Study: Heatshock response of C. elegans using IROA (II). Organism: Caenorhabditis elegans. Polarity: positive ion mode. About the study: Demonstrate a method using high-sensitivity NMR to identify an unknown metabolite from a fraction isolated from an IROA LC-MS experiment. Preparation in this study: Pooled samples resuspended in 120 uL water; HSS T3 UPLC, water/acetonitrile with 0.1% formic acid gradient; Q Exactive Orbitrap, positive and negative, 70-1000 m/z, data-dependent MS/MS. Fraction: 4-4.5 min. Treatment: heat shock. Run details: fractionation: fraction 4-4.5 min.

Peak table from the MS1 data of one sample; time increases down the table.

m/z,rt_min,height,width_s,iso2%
181.108,2.66,4.3e6,5,-
99.003,2.68,1.2e6,111,-
233.113,2.70,6.2e5,4,-
164.126,2.76,9.4e5,9,-
207.000,2.77,1.5e6,5,-
235.961,2.77,8.0e5,6,-
275.007,2.77,6.7e5,3,-
220.997,2.77,6.6e5,5,-
222.972,2.77,6.6e5,5,-
239.975,2.77,5.7e5,5,-
105.037,2.77,1.7e6,4,-
141.016,2.77,7.5e5,4,-
102.027,2.77,4.9e5,4,-
174.991,2.78,2.1e6,5,-
101.023,2.78,2.0e6,4,-
179.005,2.78,1.5e6,5,-
279.021,2.78,1.1e6,4,26
104.033,2.78,9.2e5,4,-
145.029,2.78,7.1e5,3,-
202.021,2.78,6.9e5,5,-
213.980,2.78,6.5e5,5,-
193.002,2.78,5.9e5,5,-
108.513,2.78,5.9e5,5,-
156.981,2.78,5.8e5,5,-
185.022,2.78,5.4e5,5,-
217.993,2.78,5.1e5,5,-
120.021,2.78,4.9e5,5,-
202.986,2.78,2.1e6,5,-
218.959,2.78,9.2e5,5,21
198.007,2.78,9.1e5,5,-
205.996,2.78,9.0e5,5,-
178.001,2.78,9.0e5,5,-
181.009,2.78,6.3e5,5,-
278.017,2.78,5.9e5,4,-
203.990,2.78,5.6e5,5,-
225.010,2.78,5.2e5,5,-
175.995,2.78,5.1e5,5,-
190.964,2.79,4.8e5,5,-
189.142,2.80,4.8e5,4,-
171.089,2.84,6.9e5,4,-
87.080,2.84,4.9e5,166,-
172.092,2.85,1.7e6,4,-
166.072,2.86,1.5e6,4,-
158.092,2.87,5.8e5,5,-
163.940,2.87,2.5e6,121,-
107.950,2.87,9.2e5,118,-
161.032,2.87,7.2e5,5,-
153.956,2.88,3.6e6,120,-
140.054,2.88,3.2e6,4,-
135.945,2.92,5.4e6,58,-
130.965,2.92,3.1e6,156,-
360.116,2.93,7.9e5,5,-
359.113,2.93,7.4e5,5,-
349.080,2.94,1.2e6,5,-
350.083,2.94,7.4e5,5,-
358.110,2.94,4.7e5,5,-
129.075,2.95,1.8e6,8,-
123.055,2.96,1.8e6,8,-
128.072,2.96,6.6e5,6,-
124.059,2.96,5.6e5,8,-
248.900,2.97,6.6e5,48,-
134.109,2.99,1.3e6,2,-
84.074,2.99,1.1e6,2,-
84.076,2.99,5.9e5,2,-
84.072,2.99,5.5e5,3,-
84.078,2.99,5.4e5,6,-
84.089,2.99,5.2e5,1,-
125.961,3.00,1.3e6,116,-
126.998,3.00,1.3e6,113,-
154.084,3.01,6.0e5,5,-
86.096,3.02,5.7e6,5,-
136.115,3.02,3.2e6,5,-
87.100,3.02,1.4e6,5,-
181.951,3.02,1.2e6,121,-
91.113,3.03,4.9e6,5,-
90.110,3.03,1.6e6,5,-
176.972,3.03,1.5e6,129,-
100.999,3.03,9.7e5,143,-
158.961,3.03,5.6e6,67,-
158.058,3.03,2.8e6,4,-
166.986,3.03,1.0e6,50,-
154.044,3.03,9.1e5,4,15
157.054,3.03,9.0e5,4,-
160.104,3.03,5.7e5,5,-
138.992,3.03,5.2e5,43,-
153.041,3.04,3.3e6,4,-
101.096,3.04,1.2e6,175,-
123.080,3.07,5.0e5,45,-
132.066,3.09,6.2e5,6,-
232.928,3.13,1.1e6,52,-
202.180,3.20,1.8e6,5,-
194.074,3.21,9.9e5,5,-
214.918,3.21,5.8e5,52,-
217.150,3.21,4.7e5,4,-
171.089,3.22,3.7e6,4,-
134.109,3.22,9.7e5,1,-
170.086,3.22,6.8e5,4,-
167.076,3.24,2.8e6,5,-
188.054,3.24,9.5e5,5,-
132.106,3.24,5.2e5,3,-
216.054,3.27,7.6e5,5,-
91.113,3.27,5.5e6,6,-
90.110,3.27,1.9e6,5,-
160.104,3.27,1.0e6,5,-
87.100,3.28,1.6e6,6,-
154.084,3.28,1.3e6,5,-
176.066,3.28,5.6e5,6,-
182.086,3.28,4.8e5,6,-
222.075,3.28,5.3e5,6,-
86.060,3.32,1.2e6,6,-
282.905,3.34,5.8e5,55,-
218.139,3.34,5.7e5,160,-
170.958,3.35,1.2e6,55,-
136.076,3.38,6.4e5,3,-
183.085,3.43,4.6e6,5,-
203.223,3.43,1.8e6,24,-
136.076,3.43,1.3e6,6,-
204.063,3.43,9.4e5,5,-
173.082,3.43,6.7e5,4,-
266.034,3.43,5.8e5,5,-
189.105,3.44,1.5e6,5,-
165.055,3.44,1.4e6,5,-
174.085,3.44,1.2e6,5,-
144.103,3.44,1.1e6,6,-
166.058,3.44,5.3e5,5,-
143.099,3.44,4.9e5,6,-
213.093,3.44,9.2e5,5,-
212.090,3.45,5.2e5,5,-
275.064,3.45,4.9e5,6,-
145.088,3.49,1.4e6,4,-
149.102,3.49,1.1e6,5,-
147.095,3.49,1.7e6,5,-
148.098,3.49,7.1e5,5,-
146.092,3.49,6.5e5,5,-
143.082,3.50,1.9e6,5,-
144.085,3.50,8.5e5,5,-
179.160,3.54,1.7e6,6,-
178.156,3.54,7.8e5,6,-
180.163,3.54,3.2e6,6,-
173.140,3.54,3.0e6,6,-
88.076,3.55,3.9e6,172,-
174.143,3.55,1.1e6,6,-
152.947,3.59,2.2e6,56,-
90.977,3.61,9.1e5,56,-
220.935,3.64,1.2e6,45,-
198.209,3.64,4.9e5,6,-
186.956,3.65,1.9e6,129,-
136.062,3.66,1.0e6,3,-
188.087,3.68,6.1e5,2,-
88.112,3.68,1.3e6,11,-
182.067,3.68,6.9e5,3,-
332.562,3.68,5.0e5,2,-
99.531,3.69,1.7e6,14,-
129.075,3.69,1.2e6,5,-
123.055,3.70,1.7e6,5,-
124.059,3.70,4.9e5,5,-
185.165,3.71,3.9e6,3,-
81.521,3.71,2.9e6,5,-
193.974,3.71,9.4e5,7,-
235.119,3.71,7.9e5,2,-
255.944,3.71,7.7e5,8,-
91.028,3.71,6.9e5,13,-
142.086,3.71,5.6e5,3,-
247.167,3.71,4.8e5,3,-
182.985,3.72,5.1e6,12,-
151.035,3.72,1.2e6,11,-
199.988,3.72,1.0e6,9,-
171.123,3.72,9.1e5,1,-
143.082,3.72,6.2e5,3,-
184.145,3.74,1.2e6,3,-
191.168,3.74,1.1e6,3,-
189.073,3.74,8.8e5,2,-
186.151,3.74,6.7e5,3,-
164.057,3.74,1.1e6,2,-
185.148,3.74,1.0e6,3,-
227.139,3.74,8.7e5,9,-
192.171,3.74,5.2e5,4,-
338.075,3.74,4.9e5,2,-
102.536,3.75,8.8e5,8,-
244.165,3.75,8.3e5,12,-
210.110,3.75,8.2e5,2,-
193.071,3.75,3.0e6,2,-
163.123,3.75,2.2e6,5,-
365.160,3.75,1.6e6,2,-
217.150,3.75,1.2e6,2,-
211.130,3.75,1.1e6,2,-
239.216,3.75,9.4e5,2,-
232.193,3.75,9.1e5,2,-
147.031,3.75,7.1e5,23,-
190.979,3.75,5.9e5,12,-
246.170,3.75,4.9e5,52,-
359.139,3.76,3.5e6,2,6
209.103,3.76,3.0e6,3,-
189.058,3.76,2.7e6,3,-
353.119,3.76,1.7e6,2,-
358.136,3.76,1.4e6,2,-
364.156,3.76,1.1e6,2,-
354.123,3.76,1.1e6,2,-
230.186,3.76,1.0e6,2,-
238.213,3.76,6.5e5,2,-
231.190,3.76,6.4e5,2,-
237.210,3.76,4.9e5,2,-
173.089,3.76,1.8e6,3,-
337.157,3.76,1.8e6,2,-
98.512,3.76,1.5e6,23,-
315.110,3.76,1.0e6,3,-
168.082,3.76,9.3e5,2,-
336.154,3.76,7.5e5,2,-
162.159,3.76,7.5e5,3,-
343.178,3.76,7.1e5,2,-
342.174,3.76,7.0e5,2,-
309.090,3.76,6.1e5,3,-
179.118,3.76,6.0e5,3,-
192.068,3.76,5.9e5,3,-
310.094,3.76,5.6e5,2,-
168.073,3.76,5.5e5,3,-
163.163,3.76,5.3e5,3,-
363.153,3.76,4.9e5,2,-
312.100,3.77,3.1e6,3,-
311.598,3.77,2.8e6,3,-
311.097,3.77,2.1e6,3,-
315.612,3.77,1.4e6,2,-
310.596,3.77,1.3e6,2,-
164.166,3.77,1.2e6,3,-
316.114,3.77,1.2e6,3,-
316.615,3.77,1.1e6,3,-
159.157,3.77,1.0e6,2,-
308.589,3.77,8.9e5,3,-
331.137,3.77,8.6e5,2,-
269.124,3.77,8.4e5,2,-
124.087,3.77,7.3e5,4,-
309.592,3.77,6.7e5,3,-
314.608,3.77,6.3e5,2,-
623.193,3.77,5.5e5,2,-
238.176,3.77,5.1e5,9,-
160.153,3.77,5.0e5,3,-
314.107,3.77,4.9e5,2,-
237.173,3.77,4.9e5,8,-
398.173,3.77,5.3e6,2,-
399.176,3.77,5.3e6,2,-
243.161,3.77,4.3e6,10,-
307.083,3.77,3.4e6,3,-
199.088,3.77,2.9e6,2,-
250.185,3.77,2.8e6,10,-
397.169,3.77,2.8e6,2,-
198.085,3.77,2.6e6,2,-
307.585,3.77,2.5e6,3,-
395.163,3.77,2.4e6,2,-
389.142,3.77,1.9e6,2,-
170.065,3.77,1.9e6,2,-
396.166,3.77,1.7e6,2,-
394.159,3.77,1.5e6,2,-
170.567,3.77,1.4e6,2,-
152.107,3.77,1.3e6,3,-
390.146,3.77,1.2e6,2,28
247.175,3.77,1.1e6,10,-
194.573,3.77,1.0e6,2,-
176.085,3.77,9.8e5,3,-
211.110,3.77,7.3e5,2,-
175.584,3.77,6.3e5,2,-
520.260,3.77,6.3e5,2,-
393.156,3.77,6.3e5,3,-
273.138,3.77,6.0e5,2,-
175.082,3.77,5.9e5,2,-
622.190,3.77,5.6e5,2,-
613.160,3.77,5.5e5,3,-
278.061,3.77,4.9e5,2,-
278.174,3.77,4.8e5,2,-
277.673,3.77,4.7e5,2,-
157.145,3.78,5.8e6,3,24
310.086,3.78,2.4e6,3,-
158.151,3.78,2.3e6,3,-
198.587,3.78,2.0e6,2,-
248.178,3.78,1.9e6,10,-
197.583,3.78,1.7e6,2,-
176.587,3.78,1.3e6,2,-
159.157,3.78,1.3e6,2,-
195.577,3.78,1.1e6,2,-
160.163,3.78,1.1e6,2,-
244.148,3.78,7.7e5,2,-
142.123,3.78,7.5e5,10,-
197.082,3.78,6.9e5,2,-
245.150,3.78,6.6e5,2,-
171.570,3.78,5.3e5,2,-
347.175,3.78,5.1e5,3,-
246.154,3.78,4.9e5,2,-
174.149,3.78,3.5e6,3,-
249.181,3.78,1.4e6,11,-
347.509,3.78,7.1e5,2,-
82.537,3.78,5.4e5,16,-
267.145,3.79,4.8e6,2,-
194.118,3.79,2.8e6,7,12
155.047,3.79,6.8e5,3,-
307.157,3.79,6.1e5,2,-
145.097,3.79,4.8e5,4,-
156.078,3.79,5.5e6,2,-
268.151,3.79,5.0e6,2,-
152.065,3.79,4.4e6,2,-
303.150,3.79,3.3e6,3,-
163.061,3.79,2.6e6,3,-
269.158,3.79,1.6e6,3,-
302.147,3.79,1.4e6,2,-
179.064,3.79,1.2e6,3,-
173.043,3.79,1.1e6,2,-
164.064,3.79,1.1e6,2,-
339.059,3.79,1.1e6,3,-
301.143,3.79,9.6e5,2,-
316.101,3.79,7.4e5,3,-
340.062,3.79,6.3e5,2,-
204.153,3.79,5.9e5,3,-
328.142,3.79,5.8e5,2,-
169.134,3.79,5.8e5,3,-
348.089,3.79,5.2e5,2,-
371.116,3.80,5.6e6,2,-
139.058,3.80,3.5e6,24,-
245.161,3.80,2.9e6,3,-
255.194,3.80,1.9e6,3,-
370.113,3.80,1.9e6,3,-
254.191,3.80,1.9e6,3,-
246.164,3.80,1.5e6,3,-
253.188,3.80,1.5e6,2,-
155.075,3.80,1.0e6,2,-
369.109,3.80,9.9e5,3,-
356.147,3.80,9.9e5,3,-
124.076,3.80,9.4e5,3,-
247.168,3.80,6.5e5,2,-
252.185,3.80,6.4e5,3,-
368.106,3.80,6.3e5,2,-
315.095,3.80,6.0e5,2,-
270.164,3.80,5.7e5,2,-
270.218,3.80,5.6e5,3,-
347.086,3.80,5.1e5,2,-
367.103,3.80,5.1e5,2,-
384.068,3.80,4.8e5,3,-
357.151,3.81,7.8e5,3,-
314.092,3.81,7.5e5,3,-
368.187,3.81,5.1e5,3,-
525.174,3.81,5.0e5,2,-
288.119,3.81,4.8e5,2,-
258.108,3.81,5.5e6,2,-
116.064,3.81,4.9e6,2,-
267.139,3.81,2.3e6,2,-
115.061,3.81,1.9e6,2,-
113.054,3.81,1.8e6,2,-
266.135,3.81,1.1e6,2,-
290.165,3.81,7.9e5,2,-
510.123,3.81,7.3e5,3,-
125.061,3.81,7.1e5,31,-
279.128,3.81,6.1e5,2,-
222.656,3.81,5.8e5,3,-
358.104,3.81,5.7e5,2,-
188.163,3.81,5.5e5,4,-
188.665,3.81,5.4e5,4,-
289.162,3.81,5.3e5,2,-
242.062,3.81,5.1e5,2,-
265.132,3.81,5.1e5,2,-
433.249,3.81,5.0e5,2,-
349.074,3.81,4.9e5,2,-
240.175,3.82,5.3e6,2,-
232.149,3.82,5.2e6,2,-
235.194,3.82,4.8e6,2,-
239.172,3.82,4.5e6,2,-
121.048,3.82,3.9e6,35,-
126.065,3.82,3.8e6,36,-
272.237,3.82,3.5e6,3,-
232.184,3.82,3.3e6,2,-
259.112,3.82,3.3e6,2,-
229.174,3.82,3.3e6,2,-
268.142,3.82,3.0e6,2,-
260.197,3.82,2.9e6,3,-
271.234,3.82,2.8e6,2,-
238.169,3.82,2.5e6,2,-
234.191,3.82,2.2e6,2,-
238.204,3.82,2.2e6,2,-
233.187,3.82,1.8e6,2,-
230.177,3.82,1.5e6,3,-
337.705,3.82,1.3e6,3,-
113.118,3.82,1.2e6,3,-
270.230,3.82,1.0e6,2,-
348.071,3.82,8.9e5,3,-
280.090,3.82,8.5e5,2,-
237.165,3.82,8.0e5,3,-
386.113,3.82,8.0e5,2,-
122.051,3.82,7.6e5,29,-
337.203,3.82,7.3e5,2,-
511.127,3.82,6.6e5,3,-
400.160,3.82,5.9e5,2,-
432.245,3.82,5.9e5,3,-
349.745,3.82,5.8e5,2,-
138.091,3.82,5.7e5,2,-
387.116,3.82,5.6e5,2,-
262.204,3.82,5.3e5,2,-
399.157,3.82,5.1e5,2,-
242.564,3.82,5.0e5,2,-
276.131,3.82,4.7e6,3,-
275.127,3.82,2.2e6,3,-
231.181,3.82,2.1e6,2,-
261.200,3.82,1.7e6,2,-
236.197,3.82,1.6e6,3,-
239.207,3.82,1.5e6,2,-
